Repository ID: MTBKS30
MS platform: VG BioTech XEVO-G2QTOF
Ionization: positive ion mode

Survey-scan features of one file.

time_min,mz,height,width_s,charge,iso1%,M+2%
3.29,112.019,1.5e2,12,-,-,-
3.29,359.147,1.2e2,3,-,-,-
3.29,205.092,1.2e2,6,-,-,-
3.30,145.049,2.4e2,4,-,-,-
3.30,425.139,1.4e2,5,-,-,-
3.30,691.193,1.2e2,7,-,-,-
3.31,182.083,2.8e2,2,-,-,-
3.31,128.951,1.9e2,5,-,-,-
3.31,405.173,1.8e2,3,-,-,-
3.31,314.068,1.7e2,3,-,-,-
3.31,955.292,1.2e2,17,-,-,-
3.31,345.125,1.1e2,7,-,-,-
3.32,165.059,3.4e2,3,-,-,-
3.32,345.137,1.7e2,3,-,-,-
3.32,85.029,1.4e2,10,-,-,-
3.32,193.086,1.4e2,5,-,-,-
3.32,163.110,1.3e2,7,-,-,-
3.32,343.174,2.9e2,4,-,-,-
3.32,131.047,2.6e2,3,-,-,-
3.34,399.633,3.9e2,2,-,-,-
3.34,710.190,2.3e2,9,-,-,-
3.34,163.072,2.1e2,6,-,-,-
3.34,871.218,2.0e2,8,-,-,-
3.34,127.073,1.8e2,6,-,-,-
3.34,343.089,1.4e2,5,-,-,-
3.34,169.980,1.2e2,9,-,-,-
3.35,373.135,1.2e2,5,-,-,-
3.35,167.109,1.1e2,12,-,-,-
3.36,747.183,2.8e2,7,-,-,-
3.36,408.633,2.8e2,7,-,-,-
3.36,579.260,2.7e2,6,1,35,-
3.36,197.116,2.2e2,4,-,-,-
3.36,402.184,1.2e2,8,-,-,-
3.37,470.148,4.2e2,13,2,71,-
3.37,655.199,4.2e2,7,-,-,-
3.37,450.036,2.5e2,6,-,-,-
3.37,173.132,2.5e2,4,-,-,-
3.37,141.957,1.8e2,11,-,-,-
3.37,153.090,1.4e2,11,-,-,-
3.37,832.244,1.2e2,5,-,-,-
3.40,139.038,3.8e2,6,-,-,-
3.40,191.140,3.0e2,9,-,-,-
3.40,708.176,1.1e2,6,-,-,-
3.40,527.188,1.1e2,7,-,-,-
3.42,135.042,1.2e2,6,-,-,-
3.43,175.074,4.1e2,7,-,-,-
3.43,731.201,1.5e2,7,-,-,-
3.45,165.092,1.7e2,8,-,-,-
3.46,388.203,3.6e2,4,-,-,-
3.46,119.086,2.2e2,7,-,-,-
3.46,137.094,1.7e2,6,-,-,-
3.46,210.159,1.6e2,7,-,-,-
3.48,165.125,4.2e2,6,-,-,-
3.48,123.080,3.5e2,6,-,-,-
3.48,95.086,3.5e2,4,-,-,-
3.48,515.116,3.1e2,7,-,-,-
3.48,113.059,2.8e2,6,-,-,-
3.48,432.248,2.1e2,10,-,-,-
3.48,127.038,1.8e2,5,-,-,-
3.48,121.099,1.6e2,8,-,-,-
3.49,191.143,4.1e2,11,-,-,-
3.49,400.216,3.9e2,7,-,-,-
3.49,459.205,2.7e2,5,-,-,-
3.49,405.166,2.0e2,7,-,-,-
3.49,572.187,1.2e2,6,-,-,-
3.49,148.060,1.1e2,13,-,-,-
3.53,169.975,1.4e2,7,-,-,-
3.53,181.123,1.2e2,15,-,-,-
3.54,165.053,1.8e2,7,-,-,-
3.55,433.118,4.0e2,6,-,-,-
3.55,216.123,1.8e2,4,-,-,-
3.55,534.189,1.4e2,5,-,-,-
3.56,337.099,3.6e2,2,-,-,-
3.57,173.133,3.5e2,3,-,-,-
3.57,128.949,1.9e2,7,-,-,-
3.57,627.146,1.4e2,3,-,-,-
3.57,171.994,1.2e2,6,-,-,-
3.58,202.084,2.4e2,4,-,-,-
3.58,186.953,1.6e2,3,-,-,-
3.58,636.248,1.5e2,2,-,-,-
3.58,710.211,1.3e2,7,-,-,-
3.58,112.017,1.2e2,3,-,-,-
3.59,346.139,2.3e2,3,-,-,-
3.59,141.960,1.9e2,3,-,-,-
3.59,322.150,1.8e2,11,-,-,-
3.59,480.169,1.8e2,6,-,-,-
3.59,241.166,1.3e2,7,-,-,-
3.59,375.147,3.9e2,3,1,27,-
3.59,804.210,2.3e2,2,-,-,-
3.59,709.220,2.3e2,3,-,-,-
3.60,130.968,4.0e2,3,-,-,-
3.60,202.952,1.8e2,3,-,-,-
3.60,186.957,1.8e2,12,-,-,-
3.60,571.690,1.6e2,1,-,-,-
3.60,177.050,1.6e2,5,-,-,-
3.60,327.130,1.3e2,4,-,-,-
3.60,219.101,1.2e2,2,-,-,-
3.60,209.156,2.7e2,7,-,-,-
3.60,182.986,1.8e2,2,-,-,-
3.60,375.155,1.8e2,4,-,-,-
